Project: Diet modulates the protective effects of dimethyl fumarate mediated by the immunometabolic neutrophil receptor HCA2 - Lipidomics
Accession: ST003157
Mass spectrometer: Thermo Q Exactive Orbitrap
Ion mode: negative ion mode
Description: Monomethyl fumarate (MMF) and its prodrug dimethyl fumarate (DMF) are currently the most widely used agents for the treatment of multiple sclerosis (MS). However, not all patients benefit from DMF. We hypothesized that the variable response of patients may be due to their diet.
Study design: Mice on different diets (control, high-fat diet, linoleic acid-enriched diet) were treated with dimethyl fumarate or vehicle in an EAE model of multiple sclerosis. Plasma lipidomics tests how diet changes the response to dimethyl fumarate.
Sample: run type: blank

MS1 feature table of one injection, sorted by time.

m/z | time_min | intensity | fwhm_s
593.161 | 2.41 | 2.0e4 | 11
557.273 | 2.44 | 2.1e4 | 11
529.305 | 2.55 | 6.5e4 | 8
423.137 | 2.55 | 3.2e4 | 12
573.331 | 2.55 | 2.9e4 | 9
627.099 | 2.55 | 2.3e4 | 10
337.184 | 2.55 | 2.2e4 | 11
1666.954 | 2.55 | 1.7e4 | 23
429.153 | 2.57 | 5.8e4 | 10
497.141 | 2.57 | 5.4e4 | 10
565.129 | 2.57 | 5.4e4 | 10
514.893 | 2.57 | 2.7e4 | 71
1266.983 | 2.57 | 2.2e4 | 20
575.084 | 2.57 | 2.0e4 | 8
351.138 | 2.59 | 6.9e4 | 9
455.142 | 2.59 | 3.9e4 | 13
529.146 | 2.59 | 3.7e4 | 14
617.357 | 2.59 | 2.8e4 | 8
633.116 | 2.59 | 2.8e4 | 10
491.124 | 2.59 | 2.7e4 | 9
559.111 | 2.59 | 2.7e4 | 9
701.103 | 2.59 | 2.6e4 | 10
643.072 | 2.59 | 2.5e4 | 9
353.135 | 2.59 | 2.3e4 | 8
1065.994 | 2.59 | 2.2e4 | 14
665.122 | 2.59 | 2.2e4 | 14
641.353 | 2.61 | 5.2e4 | 9
507.096 | 2.61 | 1.9e4 | 10
487.112 | 2.61 | 1.7e4 | 12
461.159 | 2.63 | 4.1e4 | 13
410.162 | 2.63 | 3.7e4 | 13
597.134 | 2.63 | 3.4e4 | 14
383.143 | 2.63 | 2.9e4 | 14
387.156 | 2.63 | 2.5e4 | 10
411.254 | 2.63 | 1.8e4 | 11
1466.971 | 2.66 | 2.4e4 | 32
666.060 | 2.68 | 6.6e4 | 13
466.294 | 2.70 | 6.5e4 | 11
594.303 | 2.70 | 2.8e4 | 9
353.216 | 2.70 | 2.1e4 | 16
662.291 | 2.72 | 2.0e4 | 8
604.350 | 2.79 | 2.5e4 | 13
438.263 | 2.81 | 2.1e4 | 9
559.376 | 2.88 | 2.8e4 | 9
409.236 | 2.97 | 4.0e4 | 12
475.175 | 2.99 | 2.9e4 | 15
424.178 | 2.99 | 2.4e4 | 12
611.151 | 2.99 | 2.3e4 | 14
397.159 | 2.99 | 1.9e4 | 15
543.163 | 3.01 | 3.0e4 | 15
367.231 | 3.01 | 2.2e4 | 14
395.244 | 3.04 | 2.5e4 | 8
469.158 | 3.04 | 2.4e4 | 15
443.349 | 3.04 | 1.8e4 | 8
520.911 | 3.08 | 4.1e4 | 33
525.322 | 3.08 | 2.9e4 | 14
417.210 | 3.11 | 7.3e4 | 17
311.202 | 3.11 | 2.2e4 | 29
643.328 | 3.11 | 1.9e4 | 8
578.870 | 3.11 | 1.9e4 | 40
588.898 | 3.13 | 4.6e4 | 40
582.881 | 3.13 | 2.5e4 | 76
656.886 | 3.13 | 2.4e4 | 31
394.890 | 3.20 | 1.9e4 | 53
554.241 | 3.25 | 7.6e4 | 13
1117.288 | 3.25 | 5.6e4 | 17
903.298 | 3.29 | 7.5e4 | 13
424.284 | 3.29 | 6.0e4 | 13
927.342 | 3.29 | 5.7e4 | 12
293.175 | 3.31 | 7.3e4 | 19
971.287 | 3.31 | 6.8e4 | 17
492.272 | 3.31 | 6.6e4 | 15
862.328 | 3.31 | 5.6e4 | 16
1765.948 | 3.34 | 6.5e4 | 24
287.286 | 3.34 | 6.4e4 | 15
859.354 | 3.34 | 5.8e4 | 17
658.367 | 3.34 | 5.4e4 | 17
726.355 | 3.34 | 5.1e4 | 16
514.315 | 3.34 | 4.6e4 | 17
569.289 | 3.37 | 6.5e4 | 9
1421.651 | 3.37 | 6.0e4 | 6
545.293 | 3.40 | 6.5e4 | 7
1197.628 | 3.40 | 6.0e4 | 6
653.250 | 3.40 | 6.0e4 | 8
557.335 | 3.40 | 4.8e4 | 6
857.213 | 3.40 | 4.2e4 | 8
575.233 | 3.42 | 7.3e4 | 8
727.442 | 3.42 | 6.7e4 | 7
679.271 | 3.42 | 5.8e4 | 9
747.258 | 3.42 | 5.0e4 | 7
552.319 | 3.42 | 3.5e4 | 5
620.393 | 3.44 | 4.9e4 | 9
925.201 | 3.44 | 4.5e4 | 5
378.153 | 3.44 | 3.3e4 | 5
751.270 | 3.44 | 3.1e4 | 5
1029.237 | 3.46 | 3.5e4 | 8
1019.210 | 3.49 | 1.8e4 | 7
653.407 | 3.53 | 7.4e4 | 11
691.399 | 3.53 | 6.5e4 | 9
718.419 | 3.55 | 3.4e4 | 9
701.428 | 3.55 | 3.1e4 | 11
769.416 | 3.55 | 1.9e4 | 11
410.271 | 3.62 | 3.6e4 | 9
387.157 | 3.64 | 2.6e4 | 8
505.334 | 3.69 | 2.2e4 | 8
557.111 | 3.78 | 5.1e4 | 8
485.071 | 3.78 | 4.2e4 | 8
283.111 | 3.80 | 2.4e4 | 8
424.287 | 3.83 | 6.0e4 | 8
467.318 | 3.83 | 4.4e4 | 9
365.238 | 3.83 | 4.1e4 | 8
340.204 | 3.83 | 2.2e4 | 53
1009.594 | 3.96 | 2.0e4 | 9
711.451 | 3.96 | 1.8e4 | 9
353.250 | 3.98 | 3.7e4 | 9
409.264 | 3.98 | 2.6e4 | 7
637.414 | 4.01 | 4.8e4 | 7
367.265 | 4.01 | 3.6e4 | 9
889.515 | 4.01 | 1.8e4 | 9
990.564 | 4.13 | 2.9e4 | 7
349.243 | 4.18 | 2.6e4 | 9
842.101 | 4.25 | 3.4e4 | 9
815.083 | 4.25 | 3.0e4 | 9
797.117 | 4.25 | 2.2e4 | 9
395.245 | 4.30 | 3.2e4 | 7
983.571 | 4.30 | 2.3e4 | 9
875.535 | 4.32 | 2.8e4 | 10
859.541 | 4.32 | 2.6e4 | 7
466.334 | 4.37 | 5.3e4 | 8
873.521 | 4.37 | 2.4e4 | 8
998.125 | 4.44 | 5.4e4 | 8
971.106 | 4.44 | 4.5e4 | 8
485.071 | 4.44 | 3.7e4 | 8
974.569 | 4.48 | 4.4e4 | 10
727.447 | 4.56 | 3.9e4 | 9
457.084 | 4.60 | 2.5e4 | 68
929.583 | 4.70 | 6.5e4 | 10
1045.591 | 4.72 | 4.8e4 | 8
977.604 | 4.72 | 3.3e4 | 8
414.339 | 4.72 | 2.3e4 | 62
1095.502 | 4.72 | 2.3e4 | 7
709.435 | 4.72 | 2.3e4 | 8
1093.502 | 4.72 | 1.9e4 | 8
323.221 | 4.74 | 4.6e4 | 7
340.212 | 4.74 | 3.7e4 | 8
665.358 | 4.74 | 3.2e4 | 32
815.363 | 4.74 | 3.1e4 | 6
737.420 | 4.74 | 2.9e4 | 6
381.106 | 4.74 | 2.9e4 | 8
459.197 | 4.74 | 2.8e4 | 8
527.184 | 4.74 | 2.7e4 | 10
605.128 | 4.74 | 2.5e4 | 10
1009.372 | 4.74 | 2.5e4 | 6
941.383 | 4.74 | 2.5e4 | 6
799.136 | 4.74 | 2.5e4 | 8
873.396 | 4.74 | 2.4e4 | 6
663.160 | 4.74 | 2.3e4 | 10
867.124 | 4.74 | 2.2e4 | 8
595.172 | 4.74 | 2.2e4 | 10
731.148 | 4.74 | 2.1e4 | 8
385.192 | 4.74 | 2.1e4 | 8
935.112 | 4.74 | 2.0e4 | 8
533.456 | 4.74 | 1.9e4 | 7
805.408 | 4.74 | 1.8e4 | 7
546.284 | 4.79 | 1.9e4 | 7
437.344 | 4.81 | 1.8e4 | 7
1285.767 | 4.89 | 3.2e4 | 8
958.573 | 4.93 | 7.1e4 | 9
433.334 | 4.93 | 1.8e4 | 8
489.397 | 4.98 | 2.3e4 | 9
1165.687 | 5.04 | 2.1e4 | 14
487.381 | 5.06 | 5.2e4 | 15
985.608 | 5.06 | 2.9e4 | 11
533.293 | 5.06 | 1.8e4 | 7
1266.733 | 5.09 | 3.5e4 | 11
459.328 | 5.22 | 4.9e4 | 44
698.763 | 5.22 | 4.7e4 | 8
457.288 | 5.22 | 3.7e4 | 7
1079.505 | 5.24 | 2.9e4 | 8
1766.954 | 5.24 | 2.2e4 | 22
1029.595 | 5.26 | 5.5e4 | 8
937.583 | 5.26 | 2.8e4 | 6
986.610 | 5.26 | 2.7e4 | 8
1077.506 | 5.26 | 2.6e4 | 7
1043.543 | 5.26 | 2.0e4 | 7
734.830 | 5.29 | 2.7e4 | 261
656.814 | 5.29 | 2.0e4 | 53
442.097 | 5.31 | 3.9e4 | 84
395.245 | 5.41 | 2.7e4 | 7
1221.749 | 5.41 | 1.8e4 | 14
1269.771 | 5.43 | 6.8e4 | 10
1259.743 | 5.43 | 3.8e4 | 9
1286.761 | 5.43 | 2.8e4 | 12
441.089 | 5.43 | 2.0e4 | 96
463.323 | 5.53 | 4.4e4 | 8
1151.709 | 5.55 | 5.5e4 | 11
462.303 | 5.58 | 1.8e4 | 8
955.599 | 5.63 | 1.9e4 | 11
1149.693 | 5.65 | 3.5e4 | 10
969.614 | 5.78 | 2.0e4 | 9
